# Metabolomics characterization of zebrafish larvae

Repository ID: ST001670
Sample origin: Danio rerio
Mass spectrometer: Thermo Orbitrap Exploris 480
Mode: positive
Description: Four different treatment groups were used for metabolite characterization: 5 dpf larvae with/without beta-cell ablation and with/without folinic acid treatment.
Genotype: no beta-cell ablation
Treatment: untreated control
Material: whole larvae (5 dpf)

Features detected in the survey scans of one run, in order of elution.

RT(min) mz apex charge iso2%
5.74 538.377 8.0e4 - -
5.75 194.104 7.9e4 - -
5.75 174.065 7.4e4 - -
5.76 295.166 2.5e5 - -
5.78 89.731 6.4e5 - -
5.78 165.054 2.6e5 - -
5.78 121.076 1.1e5 - -
5.78 164.065 9.0e4 - -
5.78 836.606 7.8e4 - -
5.78 824.575 7.1e4 - -
5.78 751.541 6.7e4 - -
5.79 174.059 1.9e5 - -
5.79 89.843 1.4e5 - -
5.79 734.541 1.0e5 - -
5.79 706.511 7.2e4 - -
5.79 92.622 6.6e4 - -
5.79 479.847 6.5e4 - -
5.80 175.144 1.3e5 - -
5.80 164.048 8.6e4 - -
5.85 690.545 6.6e4 - -
5.87 523.873 7.9e4 - -
5.87 508.868 7.7e4 - -
5.88 822.598 5.3e5 1 -
5.88 750.537 1.8e5 - -
5.88 92.510 1.4e5 - -
5.88 86.953 1.1e5 - -
5.88 84.062 8.5e4 - -
5.88 84.948 7.7e4 - -
5.90 794.567 6.7e5 1 -
5.90 791.579 5.2e5 - -
5.90 744.555 4.8e5 - -
5.90 792.589 4.2e5 - -
5.90 718.538 3.3e5 1 -
5.90 785.585 2.3e5 - -
5.90 835.597 2.1e5 - -
5.90 89.843 1.6e5 - -
5.90 723.515 1.1e5 1 -
5.90 92.622 8.2e4 - -
5.90 294.155 8.1e4 - -
5.90 82.400 7.9e4 - -
5.90 545.886 7.3e4 - -
5.91 748.527 3.6e5 1 -
5.91 210.048 9.2e4 - -
5.91 701.576 8.0e4 - -
5.91 772.584 7.9e4 - -
5.92 186.039 3.0e5 - -
5.92 165.087 2.5e5 - -
5.92 127.087 2.2e5 - -
5.92 114.091 1.2e5 - -
5.92 104.107 8.1e4 - -
5.94 82.053 3.8e5 - -
5.94 806.471 3.2e5 1 -
5.94 700.573 1.9e5 - -
5.94 734.563 1.1e5 - -
5.94 806.443 1.0e5 - -
5.94 494.351 6.8e4 2 -
5.95 706.539 6.7e5 - -
5.95 778.573 3.2e5 - -
5.95 865.626 2.5e5 - -
5.95 806.648 2.5e5 1 -
5.95 793.596 1.9e5 - -
5.95 718.595 1.7e5 1 -
5.95 89.729 1.5e5 - -
5.95 92.510 1.4e5 - -
5.95 523.372 1.4e5 - -
5.95 746.566 1.1e5 - -
5.95 153.102 7.9e4 - -
5.95 201.645 7.8e4 - -
5.96 224.041 7.3e4 - -
5.97 171.113 3.3e5 1 -
5.97 766.574 3.1e5 - -
5.97 238.057 3.0e5 1 -
5.97 346.332 1.6e5 - -
5.97 840.618 6.9e4 - -
5.97 720.556 6.8e4 - -
6.00 866.623 1.8e5 - -
6.00 101.071 6.4e4 - -
6.01 717.591 4.2e5 - -
6.01 810.586 2.7e5 - -
6.01 722.512 2.2e5 - -
6.01 745.558 1.8e5 - -
6.01 501.359 1.4e5 - -
6.01 92.510 1.2e5 - -
6.01 84.948 7.8e4 - -
6.02 864.623 4.7e5 - -
6.02 791.540 1.8e5 - -
6.02 694.923 6.6e4 - -
6.08 278.089 1.8e5 - -
6.08 245.095 1.1e5 - -
6.08 281.150 8.2e4 - -
6.10 318.081 1.5e5 - -
6.11 828.552 4.4e5 - -
6.11 770.569 1.5e5 - -
6.11 274.201 1.4e5 - -
6.11 84.948 8.2e4 - -
6.11 516.865 6.4e4 - -
6.12 790.536 3.0e5 - -
6.12 707.543 2.9e5 1 -
6.12 202.072 2.7e5 - -
6.12 767.578 1.5e5 - -
6.12 731.606 1.1e5 - -
6.13 82.053 4.5e5 - -
6.13 79.029 1.3e5 - -
6.13 246.096 9.2e4 - -
6.15 276.126 4.3e5 1 6
6.15 829.555 2.3e5 - -
6.16 141.999 2.0e5 - -
6.16 133.072 7.5e4 - -
6.17 326.378 1.9e5 - -
6.17 807.495 1.3e5 - -
6.17 142.086 8.4e4 - -
6.17 155.054 6.8e4 - -
6.18 160.043 1.8e5 - -
6.18 169.067 1.3e5 - -
6.18 361.140 1.1e5 - -
6.18 170.075 8.0e4 - -
6.19 178.053 5.3e5 - -
6.19 446.260 4.7e5 1 -
6.19 127.073 3.3e5 - -
6.19 490.286 2.9e5 - -
6.19 302.305 2.2e5 - -
6.19 539.249 1.7e5 - -
6.19 541.265 1.6e5 - -
6.19 534.313 1.5e5 - -
6.19 526.154 1.1e5 - -
6.19 90.055 1.0e5 - -
6.19 578.338 9.0e4 - -
6.19 215.062 8.4e4 - -
6.19 323.124 8.1e4 - -
6.19 346.132 7.9e4 - -
6.20 252.127 5.7e5 - -
6.20 363.163 2.5e5 - -
6.20 447.151 2.2e5 1 -
6.20 360.363 2.1e5 1 -
6.20 646.417 1.7e5 1 -
6.20 194.124 1.3e5 - -
6.20 243.198 1.1e5 - -
6.20 251.123 1.1e5 - -
6.20 232.149 1.0e5 - -
6.20 366.133 8.7e4 - -
6.20 164.038 7.7e4 - -
6.20 330.166 7.2e4 - -
6.20 225.049 6.8e4 - -
6.20 385.207 6.7e4 - -
6.21 244.201 5.8e5 - -
6.21 184.097 5.3e5 - -
6.21 226.128 4.7e5 - -
6.21 228.138 4.2e5 - -
6.21 289.158 3.7e5 1 -
6.21 212.135 3.3e5 - -
6.21 286.140 2.2e5 - -
6.21 341.181 1.9e5 - -
6.21 221.116 1.8e5 - -
6.21 284.170 1.5e5 - -
6.21 239.070 1.3e5 - -
6.21 298.186 1.2e5 - -
6.21 254.160 1.2e5 - -
6.21 342.212 1.2e5 - -
6.21 240.144 1.1e5 - -
6.21 328.197 1.1e5 - -
6.21 127.033 1.1e5 - -
6.21 258.054 1.0e5 - -
6.21 191.091 8.7e4 - -
6.22 332.331 6.9e5 1 -
6.22 405.177 5.7e5 1 18
6.22 330.060 4.8e5 - -
6.22 187.057 4.3e5 - -
6.22 260.186 2.8e5 - -
6.22 344.074 2.7e5 - -
6.22 262.111 2.7e5 - -
6.22 154.043 2.2e5 - -
6.22 392.128 2.0e5 1 -
6.22 298.097 1.7e5 - -
6.22 364.099 1.4e5 - -
6.22 289.139 1.4e5 - -
6.22 224.057 1.4e5 - -
6.22 182.067 1.3e5 - -
6.22 238.049 1.3e5 - -
6.22 88.022 1.3e5 - -
6.22 489.231 1.3e5 - -
6.22 416.153 1.2e5 - -
6.22 328.132 1.1e5 - -
6.22 233.113 1.0e5 - -
6.22 346.088 9.9e4 - -
6.22 362.208 9.3e4 - -
6.22 278.106 8.1e4 - -
6.22 163.097 8.0e4 - -
6.22 86.060 7.4e4 - -
6.22 266.105 6.7e4 - -
6.22 72.025 6.7e4 - -
6.24 139.050 6.8e5 - -
6.24 377.146 6.8e5 1 -
6.24 156.077 5.6e5 - -
6.24 262.038 5.6e5 - -
6.24 399.338 5.1e5 1 -
6.24 152.071 3.8e5 - -
6.24 182.102 3.7e5 - -
6.24 216.044 3.2e5 - -
6.24 399.260 2.2e5 - -
6.24 457.145 2.1e5 - -
